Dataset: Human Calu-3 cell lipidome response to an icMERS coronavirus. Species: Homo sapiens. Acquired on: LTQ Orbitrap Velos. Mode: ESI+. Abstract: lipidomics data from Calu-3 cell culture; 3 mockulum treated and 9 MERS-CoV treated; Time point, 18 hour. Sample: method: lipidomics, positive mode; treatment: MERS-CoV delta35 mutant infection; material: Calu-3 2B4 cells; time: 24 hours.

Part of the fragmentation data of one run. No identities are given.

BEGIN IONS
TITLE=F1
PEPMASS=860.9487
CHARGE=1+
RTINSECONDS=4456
125.0000 7
184.0734 100
185.0771 21
186.0777 5
END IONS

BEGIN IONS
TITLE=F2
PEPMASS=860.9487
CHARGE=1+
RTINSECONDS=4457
184.0718 13
185.1462 3
197.2390 4
577.4266 3
589.6740 5
603.6358 4
604.5382 6
800.8112 5
824.8939 3
842.1887 8
843.1306 44
843.9725 100
END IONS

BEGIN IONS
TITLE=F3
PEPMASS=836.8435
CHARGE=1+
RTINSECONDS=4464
339.4187 19
367.3424 58
381.4047 10
395.3999 48
423.4460 54
451.4901 81
465.5273 9
479.5185 100
493.5503 21
507.5512 88
521.4926 18
535.5773 45
537.5695 13
549.6017 14
563.5745 22
565.6397 14
818.7629 8
819.7707 11
END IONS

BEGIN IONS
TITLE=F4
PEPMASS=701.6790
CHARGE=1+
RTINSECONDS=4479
219.2402 7
233.1957 7
247.2339 9
261.3173 8
275.3064 10
289.2913 10
293.2970 7
307.3231 11
317.3831 8
323.3652 6
335.3729 7
345.4141 7
373.4254 50
391.4393 100
401.4792 51
419.4700 89
683.6694 32
684.7233 7
END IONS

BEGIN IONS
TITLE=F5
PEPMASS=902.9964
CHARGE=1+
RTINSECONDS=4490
590.7500 24
591.7438 11
601.6315 5
603.6205 64
605.6323 6
646.8401 13
647.8306 8
885.0284 82
886.0126 100
END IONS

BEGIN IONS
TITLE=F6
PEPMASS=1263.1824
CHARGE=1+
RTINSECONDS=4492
327.2943 9
577.5912 7
775.8459 10
871.9264 7
960.0015 8
1007.7794 14
1090.1233 13
1175.1772 9
1202.8492 21
1203.5829 13
1205.2351 10
1217.3839 11
1227.4432 10
1232.9886 13
1235.1836 8
1244.7466 39
1245.4578 58
1246.2875 100
END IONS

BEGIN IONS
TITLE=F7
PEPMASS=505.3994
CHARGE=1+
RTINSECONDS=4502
151.1982 3
179.0105 4
355.6586 5
417.4047 6
424.4664 3
431.2665 5
445.2748 22
446.4532 5
447.2950 20
459.4810 4
463.4919 5
469.5424 5
470.5267 5
486.4664 8
487.4356 100
488.3673 21
489.3632 4
496.9143 20
END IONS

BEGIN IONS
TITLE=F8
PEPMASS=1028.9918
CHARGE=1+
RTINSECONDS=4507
96.0519 40
184.0736 100
189.8039 44
359.7759 39
416.1926 42
460.3999 48
463.5384 49
488.0298 44
883.3401 41
916.0057 67
END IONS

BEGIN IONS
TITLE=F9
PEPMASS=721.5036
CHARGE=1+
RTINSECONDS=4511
95.0849 4
97.1012 4
123.1172 4
125.0005 6
184.0735 100
185.0769 11
493.2541 3
END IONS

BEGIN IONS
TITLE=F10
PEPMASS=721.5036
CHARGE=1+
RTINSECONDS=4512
184.0870 44
533.3980 10
547.5329 9
574.5999 9
595.5081 9
597.5913 16
605.7724 9
609.6829 9
633.2179 17
636.1494 11
661.5140 86
662.6542 19
663.4617 28
665.5886 14
685.5341 25
702.7451 28
703.6296 100
704.7722 57
END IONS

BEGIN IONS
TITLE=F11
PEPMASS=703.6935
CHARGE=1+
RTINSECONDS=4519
183.9288 97
197.1558 14
335.4065 16
337.3543 16
339.2674 25
340.3595 18
351.3269 16
364.2563 61
365.2719 66
375.3259 16
393.4628 20
401.4733 13
419.5041 21
643.6184 27
645.5123 14
667.7368 13
685.5973 100
686.5565 20
END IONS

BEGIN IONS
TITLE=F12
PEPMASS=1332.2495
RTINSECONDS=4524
383.4514 3
395.4026 5
409.4802 3
477.5635 4
679.7227 4
687.7420 3
694.8195 5
736.9528 4
818.9835 4
955.1989 5
961.0026 4
1159.2004 8
1233.2133 5
1272.1852 3
1313.4585 4
1314.6138 21
1315.3176 100
END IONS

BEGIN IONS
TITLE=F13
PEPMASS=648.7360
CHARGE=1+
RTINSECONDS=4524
648.3743 1
648.4296 1
648.4750 1
648.5275 1
648.7395 100
END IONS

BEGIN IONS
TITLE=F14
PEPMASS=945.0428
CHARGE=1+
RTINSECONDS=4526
211.1844 4
645.7808 6
647.5616 5
671.6646 6
782.7267 11
783.6893 5
857.1844 4
859.9329 4
885.2379 12
886.1609 7
887.1196 5
908.8638 6
909.8732 6
925.8626 8
927.1629 52
928.0495 100
928.9352 4
945.0422 65
END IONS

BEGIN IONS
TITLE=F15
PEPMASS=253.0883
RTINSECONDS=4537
59.0570 12
123.0723 8
137.0316 6
138.1102 14
168.8877 13
178.1989 5
179.0808 8
192.9951 72
194.1411 6
194.9919 31
196.1296 25
197.1292 6
207.1895 7
210.9194 94
217.2072 15
234.2588 6
235.1393 100
236.1761 13
END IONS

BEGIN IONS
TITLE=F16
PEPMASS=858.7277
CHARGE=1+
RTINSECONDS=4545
183.9777 100
430.4211 5
504.4262 6
573.0486 4
574.7943 7
594.7073 4
602.1258 13
602.7800 6
622.8141 12
675.7943 4
773.5873 4
798.7388 7
799.5893 9
800.9743 6
822.9203 3
840.2414 5
840.8863 26
841.7499 14
END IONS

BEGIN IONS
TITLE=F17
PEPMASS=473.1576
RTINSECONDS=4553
100.1119 5
103.0754 7
116.9683 13
181.0840 5
184.9859 4
195.0363 100
197.0779 4
237.0831 46
253.1421 4
267.1226 3
305.0937 5
361.1567 39
399.1989 6
417.2193 97
END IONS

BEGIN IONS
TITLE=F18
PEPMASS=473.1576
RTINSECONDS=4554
194.9760 9
237.0120 100
361.3389 3
412.4489 3
413.2955 8
415.2769 7
417.2482 53
454.4229 6
455.3841 22
456.3764 5
END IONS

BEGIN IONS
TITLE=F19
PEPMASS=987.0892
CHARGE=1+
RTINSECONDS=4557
577.5979 11
603.7029 9
641.5730 8
659.8398 11
687.7589 41
713.9122 9
902.1553 10
903.0303 9
924.9177 12
927.0709 18
927.9285 11
928.8239 8
929.5688 16
942.0879 9
950.8987 12
951.9177 13
969.0078 69
970.0397 100
END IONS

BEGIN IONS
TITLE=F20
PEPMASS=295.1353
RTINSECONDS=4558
122.9993 8
137.1063 11
149.0835 4
179.0987 9
207.2043 7
209.2371 11
220.2302 4
221.2319 5
233.0679 4
235.2024 34
237.1403 31
249.2759 7
253.2360 5
259.2883 12
267.2097 4
276.3301 15
277.2485 100
278.2594 12
END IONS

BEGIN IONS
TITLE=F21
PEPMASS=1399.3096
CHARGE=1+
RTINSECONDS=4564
341.2605 5
409.4787 4
435.5346 4
598.7659 4
749.7375 5
750.9071 4
824.0031 5
887.0222 5
955.0728 6
1091.3376 6
1227.1820 5
1301.4285 7
1338.5026 4
1340.4344 4
1355.8229 4
1381.5134 7
1382.6025 24
1383.3486 100
END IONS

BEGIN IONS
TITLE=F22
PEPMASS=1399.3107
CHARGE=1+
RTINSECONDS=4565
463.3409 5
477.4661 8
517.5235 6
545.5005 6
679.7230 4
681.7281 6
823.8434 8
885.9290 5
954.0278 5
1090.2799 6
1146.1727 5
1146.9514 5
1226.3185 9
1232.1472 7
1339.2166 7
1380.4277 5
1381.3986 10
1382.2886 100
END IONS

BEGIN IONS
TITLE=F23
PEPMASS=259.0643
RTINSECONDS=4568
129.0764 7
147.0837 13
156.9156 17
161.1754 10
173.9595 10
182.1519 6
195.1816 9
199.0556 39
201.1451 12
203.1500 6
213.2445 12
215.0256 13
216.9140 54
217.7655 8
231.2328 11
241.0728 100
242.1548 51
250.1813 8
END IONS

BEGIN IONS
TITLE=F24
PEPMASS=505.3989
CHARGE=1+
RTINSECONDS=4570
207.2153 3
317.2393 4
347.1298 4
370.9154 3
375.4296 5
391.3677 3
429.3771 5
443.5048 4
445.3566 19
447.4545 13
448.5258 5
459.4583 6
461.4377 7
469.5568 7
486.5889 14
487.5858 100
488.4537 24
497.0542 16
END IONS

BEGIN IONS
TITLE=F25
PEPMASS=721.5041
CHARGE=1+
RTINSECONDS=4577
125.0003 4
184.0735 100
185.0764 8
338.3776 7
356.3889 70
357.3923 35
425.0547 3
END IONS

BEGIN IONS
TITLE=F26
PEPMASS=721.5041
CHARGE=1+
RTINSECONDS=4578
184.0608 5
356.4210 100
357.4125 49
661.5721 6
702.7770 4
703.6887 10
704.6086 3
END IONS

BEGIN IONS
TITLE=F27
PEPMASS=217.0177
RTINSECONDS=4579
110.9635 4
114.9465 6
129.1699 3
132.9914 5
155.0143 26
157.0417 100
157.9534 8
158.9302 3
161.1142 6
173.0765 25
174.0665 3
175.0320 10
180.2236 5
188.9500 3
198.0818 6
199.1567 26
END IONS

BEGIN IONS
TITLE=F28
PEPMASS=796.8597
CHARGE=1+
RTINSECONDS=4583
146.9821 1
184.0737 6
523.4703 1
551.5091 1
737.5432 1
796.8631 100
END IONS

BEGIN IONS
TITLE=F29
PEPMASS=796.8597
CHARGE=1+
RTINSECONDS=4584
184.0744 15
509.5406 8
523.5611 81
537.6948 33
551.5876 51
613.6349 8
614.8215 8
655.6781 13
711.6096 8
736.9384 12
737.6849 100
738.7126 40
753.6525 16
763.7111 8
778.6998 23
779.8207 34
780.9815 9
END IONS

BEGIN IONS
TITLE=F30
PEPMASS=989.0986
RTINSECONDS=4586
577.6641 17
603.8143 55
605.7407 42
661.7000 13
687.8260 39
689.8559 100
715.9243 26
829.9230 11
891.0694 11
904.2850 30
907.8464 10
927.1223 11
929.3673 25
930.5250 10
945.0502 12
953.0940 17
971.1025 59
972.0581 83
END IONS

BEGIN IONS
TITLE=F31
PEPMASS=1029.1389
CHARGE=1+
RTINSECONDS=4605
741.5269 8
789.6799 9
799.2027 11
812.6740 9
926.1781 9
941.2064 10
944.7750 9
954.9775 15
966.1113 11
969.0492 29
969.9443 40
971.8155 18
991.9483 10
993.2167 21
999.3884 12
1011.0931 82
1012.1871 100
1013.1564 15
END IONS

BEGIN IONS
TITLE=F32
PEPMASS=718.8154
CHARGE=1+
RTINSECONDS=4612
184.0735 57
577.5202 2
718.8166 100
END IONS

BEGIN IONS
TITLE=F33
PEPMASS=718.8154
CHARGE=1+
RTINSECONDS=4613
184.0205 100
463.3845 20
573.5638 23
577.5900 74
578.5490 9
587.7274 8
593.5498 9
633.3743 15
645.6552 11
656.7057 9
657.7762 15
658.6334 31
659.6938 27
660.9514 17
682.7039 14
683.6334 9
700.6832 98
701.7776 53
END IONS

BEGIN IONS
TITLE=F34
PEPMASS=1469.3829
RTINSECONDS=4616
631.4380 28
665.8983 37
669.0226 16
687.8022 18
971.9606 16
1008.0684 21
1055.0581 27
1214.6029 34
1263.1750 22
1296.2543 58
1311.5371 16
1324.8396 37
1409.5009 70
1439.2013 38
1440.1736 21
1440.8671 22
1451.6034 100
1452.5145 81
END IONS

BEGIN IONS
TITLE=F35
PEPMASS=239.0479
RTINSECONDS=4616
116.9681 100
117.9714 47
134.9789 6
138.0007 62
138.9849 7
139.9685 3
156.0112 7
162.0007 24
179.0272 30
180.0117 4
180.9953 33
182.1541 12
195.0364 43
196.0398 96
196.1691 4
197.0410 29
222.1856 5
END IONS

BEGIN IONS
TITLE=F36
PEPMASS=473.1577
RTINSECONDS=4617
103.0754 10
104.9918 3
116.9681 7
195.0362 71
237.0830 47
253.1404 3
255.1187 3
267.1198 5
305.0905 4
313.1624 4
325.1621 5
361.1572 31
417.2192 100
END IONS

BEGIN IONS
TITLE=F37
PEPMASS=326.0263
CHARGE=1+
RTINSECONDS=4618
98.9841 23
141.9966 9
153.0704 12
165.9958 5
174.9922 4
183.0227 9
197.0787 5
215.0263 4
223.9951 36
224.9794 79
229.1016 6
233.0365 22
249.9748 21
251.0476 9
266.0062 26
266.9866 100
267.0107 28
267.9949 7
END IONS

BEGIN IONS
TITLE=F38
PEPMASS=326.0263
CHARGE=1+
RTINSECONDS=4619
122.9532 9
137.0647 9
175.0567 10
182.9947 8
197.1155 12
245.1581 16
250.9846 52
253.2164 15
265.2602 8
266.1400 11
267.0469 100
269.1289 22
281.3527 11
285.1922 22
291.2836 22
308.2827 45
309.2465 88
310.2509 27
END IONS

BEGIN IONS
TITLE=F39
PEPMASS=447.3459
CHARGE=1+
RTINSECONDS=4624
85.0792 32
99.0790 26
141.0836 94
148.9635 14
289.1469 100
307.2322 48
429.4300 7
END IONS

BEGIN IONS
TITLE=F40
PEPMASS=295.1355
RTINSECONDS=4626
99.0624 5
108.9933 5
123.0914 9
156.9679 6
179.0394 17
181.0711 5
219.0809 5
221.0543 7
234.1508 6
235.1174 28
237.0552 37
249.2398 12
252.1537 5
253.1882 7
259.2315 9
276.2369 16
277.1935 100
278.2398 14
END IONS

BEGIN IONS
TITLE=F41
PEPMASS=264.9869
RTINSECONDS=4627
97.1011 3
181.0241 4
207.0035 8
221.9931 10
222.9770 100
223.9785 23
241.9883 5
247.2425 11
247.9721 3
264.9869 73
END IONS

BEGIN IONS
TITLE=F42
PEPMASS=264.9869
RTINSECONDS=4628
80.9879 8
95.0464 7
97.0841 6
109.0592 5
123.1066 7
149.1562 11
151.1279 8
180.9928 7
191.1154 9
204.1951 5
205.1380 13
207.1541 11
222.1793 5
223.1858 9
229.2234 6
237.1753 7
246.2375 17
247.2315 100
END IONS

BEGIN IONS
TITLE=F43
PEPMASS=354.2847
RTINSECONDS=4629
102.9863 100
175.0765 42
294.1463 6
295.1494 4
296.1535 5
336.2631 18
337.2588 24
END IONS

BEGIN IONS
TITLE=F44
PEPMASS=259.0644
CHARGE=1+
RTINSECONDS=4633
90.0746 5
123.1124 9
149.0155 14
156.9457 24
189.1460 9
198.1680 10
199.1236 34
201.1748 17
204.8926 6
211.1016 6
215.1313 12
216.0886 22
216.9627 100
222.9922 14
231.2873 9
240.2104 33
241.1074 90
242.1883 23
END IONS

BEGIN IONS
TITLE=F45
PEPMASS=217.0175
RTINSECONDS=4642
58.9693 31
115.0159 4
155.1764 21
157.0307 100
158.0074 13
163.1419 3
173.1723 35
175.9948 3
198.1778 11
199.1451 35
END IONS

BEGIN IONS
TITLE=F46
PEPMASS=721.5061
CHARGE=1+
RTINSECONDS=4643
184.0735 100
185.0769 12
263.9932 3
400.9980 5
465.2242 3
572.0810 3
604.7904 3
661.1117 4
711.1320 3
END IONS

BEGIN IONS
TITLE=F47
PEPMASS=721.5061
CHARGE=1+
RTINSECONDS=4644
183.9489 34
464.5641 10
550.6819 11
577.1635 13
595.4729 11
636.1962 11
637.4902 12
661.3894 77
662.5281 21
663.2770 18
677.4435 10
679.7675 11
685.0894 16
685.7795 17
689.5838 11
702.7058 36
703.6437 100
704.6147 41
END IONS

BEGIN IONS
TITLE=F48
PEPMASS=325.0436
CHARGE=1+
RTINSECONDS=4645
222.9939 6
223.9785 18
224.9792 77
265.0049 3
266.0062 36
266.9898 100
END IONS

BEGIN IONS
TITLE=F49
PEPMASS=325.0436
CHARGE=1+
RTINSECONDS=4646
86.0714 7
181.0574 30
182.0465 8
183.0313 10
237.1616 11
249.2418 10
263.1747 23
264.3322 8
265.1048 24
266.1146 89
267.1161 31
268.1496 16
283.2222 12
284.2573 12
289.2076 17
307.2226 100
308.2589 94
309.1936 18
END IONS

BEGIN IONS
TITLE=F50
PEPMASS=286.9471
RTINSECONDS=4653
105.0090 100
138.0460 4
176.9129 8
190.1426 6
196.1612 4
199.2380 5
205.0677 9
213.0609 9
226.2154 11
227.1696 16
228.0994 7
229.0699 23
231.2498 8
240.2142 7
241.2286 7
251.1794 8
269.1953 57
270.1050 16
END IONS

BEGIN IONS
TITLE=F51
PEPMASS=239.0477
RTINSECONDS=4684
116.9681 39
117.9714 19
134.9789 4
138.0006 59
138.9846 5
156.0112 7
162.0006 30
179.0272 97
180.0111 6
180.9951 43
182.1543 6
195.0363 47
196.0398 100
197.0401 32
END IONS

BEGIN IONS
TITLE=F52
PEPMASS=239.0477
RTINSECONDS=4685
179.0371 92
181.1612 4
195.0424 41
196.0428 100
197.0724 19
221.1725 17
222.1676 5
END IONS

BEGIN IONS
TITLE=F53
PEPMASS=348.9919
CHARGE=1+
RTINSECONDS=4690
133.1103 9
149.0501 9
177.0714 9
233.2509 7
244.1200 6
247.2823 9
267.0176 10
285.2480 7
289.2634 25
290.2220 7
291.1821 25
303.1750 7
305.1876 7
307.2197 16
321.3169 7
330.3925 23
331.3094 100
340.3770 14
END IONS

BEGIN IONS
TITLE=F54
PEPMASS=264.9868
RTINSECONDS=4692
181.0241 4
207.0034 9
221.9929 9
222.9770 100
223.9784 19
247.2425 7
247.9721 3
264.9871 83
END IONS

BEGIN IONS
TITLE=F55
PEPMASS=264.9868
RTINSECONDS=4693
95.0944 6
97.1216 6
111.1233 6
123.0100 7
127.0937 3
135.0839 12
137.1150 5
149.1904 10
177.1256 11
181.1382 9
205.1584 9
207.1105 7
209.1696 4
219.1880 5
223.1332 7
229.2854 6
247.2557 100
248.2286 5
END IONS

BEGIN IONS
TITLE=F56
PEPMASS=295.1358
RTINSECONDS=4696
123.0755 6
139.1736 4
165.2068 4
177.1356 4
178.9969 21
181.0752 4
207.1395 9
234.2404 5
235.1137 27
237.1706 37
249.2846 10
252.1766 4
253.2305 10
259.2475 11
267.2509 6
276.2822 6
277.2092 100
278.2834 10
END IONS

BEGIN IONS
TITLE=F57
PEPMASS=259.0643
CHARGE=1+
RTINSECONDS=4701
135.1180 15
147.0433 7
156.9642 18
161.0121 7
174.1096 8
177.0234 27
191.1891 9
197.1644 9
198.1432 23
199.0743 46
215.0530 15
216.2719 23
217.0819 100
223.1830 9
231.1832 17
240.2347 40
241.1277 97
242.1672 35
END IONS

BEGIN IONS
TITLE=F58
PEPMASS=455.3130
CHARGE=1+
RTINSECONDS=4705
268.9900 10
307.2545 10
315.2407 17
323.1175 12
325.1923 21
329.2393 24
367.2152 12
370.0195 12
371.1497 20
373.1950 22
381.3049 10
394.4169 11
395.2464 50
397.2145 29
419.3883 18
436.4172 19
437.3439 100
438.4536 35
END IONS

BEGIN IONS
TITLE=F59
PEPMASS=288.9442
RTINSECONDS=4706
104.9923 100
106.0863 39
172.9719 24
174.9147 14
227.2011 17
229.0345 9
END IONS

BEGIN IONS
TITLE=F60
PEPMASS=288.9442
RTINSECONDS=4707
88.0811 17
105.0116 62
106.0077 100
107.1098 8
109.0423 6
190.9953 6
203.1016 4
206.9401 4
227.2350 34
228.2368 9
229.0107 39
230.0173 5
231.0795 13
245.2701 16
247.0159 6
253.1718 5
271.2288 37
272.0294 4
END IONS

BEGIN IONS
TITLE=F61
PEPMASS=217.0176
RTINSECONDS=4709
59.0854 23
112.9880 3
115.0415 8
155.0437 23
157.0270 100
158.1247 14
159.0626 5
173.0708 31
175.0511 14
198.2421 4
199.0833 36
END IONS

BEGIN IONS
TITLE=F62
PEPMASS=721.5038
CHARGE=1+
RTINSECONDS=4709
122.9581 3
184.0735 100
185.0768 10
195.0996 3
308.3347 4
401.0051 4
404.1305 3
406.7336 3
429.2126 4
512.4612 4
579.3097 4
601.2875 3
605.3749 5
612.3193 3
673.1921 4
683.1219 4
END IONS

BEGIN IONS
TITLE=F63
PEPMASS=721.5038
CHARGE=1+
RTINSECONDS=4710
184.1085 34
397.3403 16
483.6606 16
505.4467 17
581.7144 13
601.2711 15
636.2093 31
637.3304 18
661.4555 98
662.8427 35
663.7711 40
677.5718 14
685.6795 22
691.7516 18
702.6115 42
703.7479 100
704.6125 52
712.0348 20
END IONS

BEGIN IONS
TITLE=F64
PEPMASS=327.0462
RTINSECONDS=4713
133.1167 5
137.0839 6
177.1404 6
183.1282 18
197.1550 12
221.2155 6
245.2063 9
251.0723 33
253.1658 8
266.1540 10
267.0710 100
269.1617 16
281.2944 5
285.2669 14
291.2593 9
308.2827 26
309.2621 50
310.2430 11
END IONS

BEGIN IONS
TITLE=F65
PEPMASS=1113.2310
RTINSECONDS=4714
726.9198 12
783.6318 18
1025.0577 15
1028.1589 18
1029.0144 21
1033.6681 13
1051.0037 21
1052.4534 19
1053.1271 28
1054.0444 14
1055.9658 15
1068.6093 14
1069.8273 19
1077.2080 15
1078.1039 22
1095.0322 93
1096.0952 100
1096.9630 16
END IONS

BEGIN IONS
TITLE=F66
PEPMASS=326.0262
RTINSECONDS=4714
222.9941 4
223.9785 10
224.9793 37
265.0054 4
266.0063 40
266.9898 100
END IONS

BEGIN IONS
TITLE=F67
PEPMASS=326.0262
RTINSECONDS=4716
180.9697 24
183.1013 9
193.1984 16
237.1836 16
252.1897 12
265.1786 36
266.0416 95
267.0781 47
268.1359 8
281.3299 9
282.1671 15
284.2143 18
289.2648 20
290.2899 14
291.2711 21
307.2301 100
308.2232 98
309.2034 35
END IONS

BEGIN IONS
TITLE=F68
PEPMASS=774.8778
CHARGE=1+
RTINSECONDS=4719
184.0737 1
774.8796 100
END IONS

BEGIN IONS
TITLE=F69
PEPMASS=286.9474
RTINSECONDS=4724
104.9077 100
173.1140 5
174.9977 4
177.0421 5
198.1853 4
204.9360 6
213.1614 6
226.0879 11
227.1195 17
229.0047 20
241.2068 5
244.1424 7
245.1748 10
251.2053 9
258.9561 5
268.2703 22
269.1797 43
270.1426 10
END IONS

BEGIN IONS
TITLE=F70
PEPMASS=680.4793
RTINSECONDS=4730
409.3460 6
595.1462 23
595.9399 7
598.4232 10
602.5402 6
617.5629 11
618.3920 7
619.7568 8
620.6788 30
621.8846 20
623.1318 30
624.4895 41
636.5473 6
637.3425 6
645.0151 9
661.9734 42
662.6600 100
663.5175 35
END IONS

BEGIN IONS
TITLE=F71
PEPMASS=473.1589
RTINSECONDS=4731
103.0754 8
104.9923 21
109.1012 4
116.9680 17
123.0415 4
181.0850 4
195.0363 100
195.1002 4
217.0167 4
237.0830 22
239.1241 4
296.9421 7
305.0933 12
307.1087 3
320.9644 6
361.1570 60
363.1711 5
417.2195 75
END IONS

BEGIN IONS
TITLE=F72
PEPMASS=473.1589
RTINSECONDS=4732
194.9561 7
237.0084 100
287.0162 5
290.9009 3
385.3235 3
388.1241 3
399.2437 5
412.9708 17
413.9917 3
415.2465 9
417.2469 62
428.2715 3
429.2483 3
437.3324 7
454.5249 8
455.3616 27
456.3655 5
END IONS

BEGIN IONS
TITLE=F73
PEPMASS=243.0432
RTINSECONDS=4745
182.0274 7
182.9892 100
183.9617 21
201.1124 5
225.1146 10
END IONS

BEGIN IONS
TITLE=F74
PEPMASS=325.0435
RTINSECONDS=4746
123.0564 6
137.1257 7
179.0865 7
180.9991 19
193.1091 7
219.1361 7
243.1321 7
251.1581 11
263.2410 9
265.0669 40
266.2502 15
267.1045 34
281.2814 6
282.2730 6
283.2919 13
306.2711 28
307.2671 100
308.3335 6
END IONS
